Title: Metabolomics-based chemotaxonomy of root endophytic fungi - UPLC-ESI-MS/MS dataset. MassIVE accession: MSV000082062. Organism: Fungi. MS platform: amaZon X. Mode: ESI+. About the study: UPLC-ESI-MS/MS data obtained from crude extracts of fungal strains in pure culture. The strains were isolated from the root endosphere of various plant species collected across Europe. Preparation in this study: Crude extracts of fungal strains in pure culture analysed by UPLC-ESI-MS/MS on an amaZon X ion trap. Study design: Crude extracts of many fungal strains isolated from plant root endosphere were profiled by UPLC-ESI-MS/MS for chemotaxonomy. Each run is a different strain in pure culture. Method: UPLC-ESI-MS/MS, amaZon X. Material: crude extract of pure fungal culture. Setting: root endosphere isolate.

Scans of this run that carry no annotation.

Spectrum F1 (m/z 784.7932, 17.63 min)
502.366[72%]
601.489[42%]
761.273[47%]
764.377[63%]
765.221[42%]
772.458[63%]
772.680[42%]
778.568[100%]
779.380[59%]
780.505[69%]

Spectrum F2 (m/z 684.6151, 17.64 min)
268.959[5%]
355.042[32%]
356.029[5%]
358.936[6%]
429.048[100%]
430.056[38%]
431.077[16%]
648.533[6%]
666.644[98%]
667.630[48%]

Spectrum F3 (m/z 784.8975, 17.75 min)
451.022[43%]
472.178[42%]
502.302[100%]
599.367[80%]
627.403[57%]
709.147[52%]
750.316[56%]
767.494[45%]
781.425[42%]
783.377[87%]

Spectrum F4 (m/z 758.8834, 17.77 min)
298.975[26%]
504.330[31%]
576.452[31%]
725.321[32%]
737.469[27%]
738.503[100%]
739.478[65%]
740.639[26%]
741.461[29%]
753.528[30%]

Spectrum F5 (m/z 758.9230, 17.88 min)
576.373[19%]
588.154[17%]
709.333[11%]
716.569[11%]
737.295[10%]
738.547[100%]
739.531[26%]
740.462[18%]
754.834[13%]
755.441[10%]

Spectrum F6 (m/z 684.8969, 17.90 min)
355.034[3%]
429.048[17%]
430.069[4%]
431.083[3%]
648.580[7%]
649.596[3%]
666.644[100%]
667.563[46%]
667.712[6%]
668.561[7%]

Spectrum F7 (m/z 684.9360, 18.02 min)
355.012[7%]
413.189[3%]
429.032[18%]
430.006[6%]
431.055[6%]
648.633[7%]
666.623[100%]
667.095[4%]
667.635[53%]
668.624[11%]

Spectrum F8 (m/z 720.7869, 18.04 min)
336.134[22%]
410.178[42%]
462.238[29%]
674.488[27%]
675.470[16%]
692.538[100%]
693.524[41%]
702.405[59%]
702.581[24%]
703.489[25%]

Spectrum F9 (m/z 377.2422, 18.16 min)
157.106[23%]
159.104[32%]
171.094[26%]
197.198[21%]
249.026[20%]
250.084[17%]
251.194[62%]
269.023[38%]
278.945[100%]
320.839[19%]

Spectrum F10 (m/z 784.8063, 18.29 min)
511.288[46%]
634.709[31%]
675.742[28%]
684.362[42%]
685.365[47%]
686.607[100%]
724.648[44%]
737.525[57%]
738.457[30%]
767.483[34%]

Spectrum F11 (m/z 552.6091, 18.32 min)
361.887[100%]
362.897[17%]
471.672[11%]
490.793[18%]
491.593[12%]
492.256[17%]
492.835[12%]
523.342[17%]
523.649[11%]
523.932[11%]

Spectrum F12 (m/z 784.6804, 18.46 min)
582.118[49%]
619.586[36%]
683.577[35%]
684.513[100%]
685.391[69%]
715.357[43%]
724.609[37%]
765.555[59%]
766.001[66%]
780.827[33%]

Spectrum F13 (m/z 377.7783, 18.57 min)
157.168[56%]
159.123[49%]
171.139[49%]
240.901[27%]
251.163[95%]
269.060[43%]
278.919[100%]
293.144[28%]
320.840[61%]
332.798[27%]

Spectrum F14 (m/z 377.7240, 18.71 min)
157.078[43%]
159.102[35%]
171.151[39%]
251.206[100%]
252.278[30%]
253.164[32%]
269.020[26%]
278.932[98%]
320.840[74%]
332.828[33%]

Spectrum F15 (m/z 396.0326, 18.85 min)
251.162[46%]
253.188[37%]
269.176[30%]
271.172[29%]
311.276[31%]
337.279[36%]
363.286[76%]
376.299[100%]
377.316[55%]
378.271[50%]

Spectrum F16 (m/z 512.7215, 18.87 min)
245.038[83%]
477.495[76%]
485.753[81%]
486.585[74%]
489.962[82%]
490.792[96%]
493.689[100%]
495.176[89%]
495.697[75%]
501.494[75%]

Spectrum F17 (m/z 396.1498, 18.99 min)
251.179[56%]
253.186[74%]
271.188[54%]
311.265[42%]
337.247[42%]
363.324[74%]
376.322[100%]
377.288[52%]
378.066[34%]
378.305[37%]

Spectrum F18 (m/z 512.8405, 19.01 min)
439.722[64%]
470.818[47%]
485.744[66%]
487.961[43%]
488.155[55%]
488.764[66%]
491.560[64%]
496.174[66%]
506.340[41%]
511.175[100%]

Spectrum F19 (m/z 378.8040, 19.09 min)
145.073[31%]
157.088[45%]
159.130[78%]
171.080[53%]
185.080[36%]
213.102[40%]
253.142[70%]
267.184[47%]
295.247[100%]
309.194[80%]

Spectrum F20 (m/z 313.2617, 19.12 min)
109.098[100%]
123.146[20%]
239.234[44%]
257.276[54%]
271.866[18%]
284.928[12%]
292.082[13%]
295.365[40%]
300.148[38%]
311.682[20%]

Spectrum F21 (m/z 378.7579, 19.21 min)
157.169[34%]
159.130[93%]
171.159[81%]
185.173[48%]
197.077[37%]
199.162[46%]
253.169[100%]
254.163[41%]
268.090[43%]
295.246[45%]

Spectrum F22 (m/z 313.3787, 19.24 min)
123.119[58%]
135.084[52%]
145.051[91%]
164.999[50%]
239.037[75%]
253.999[67%]
257.320[100%]
265.959[50%]
292.835[39%]
297.897[55%]

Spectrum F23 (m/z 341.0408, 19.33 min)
109.113[40%]
111.084[30%]
123.104[24%]
127.146[31%]
187.022[27%]
213.053[35%]
285.098[61%]
295.683[36%]
321.334[100%]
322.365[34%]

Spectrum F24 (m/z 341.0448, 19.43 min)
181.084[56%]
228.840[68%]
237.897[53%]
255.053[72%]
257.209[74%]
265.303[100%]
277.835[76%]
282.062[40%]
297.803[57%]
304.741[71%]

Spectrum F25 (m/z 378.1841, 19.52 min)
145.067[44%]
157.089[35%]
159.159[47%]
171.109[51%]
199.168[60%]
200.156[30%]
250.231[32%]
253.124[100%]
283.254[48%]
309.178[80%]

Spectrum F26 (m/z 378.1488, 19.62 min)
159.056[71%]
161.178[77%]
171.118[100%]
185.165[88%]
211.165[78%]
223.053[61%]
275.084[53%]
284.689[62%]
321.929[59%]
361.322[56%]
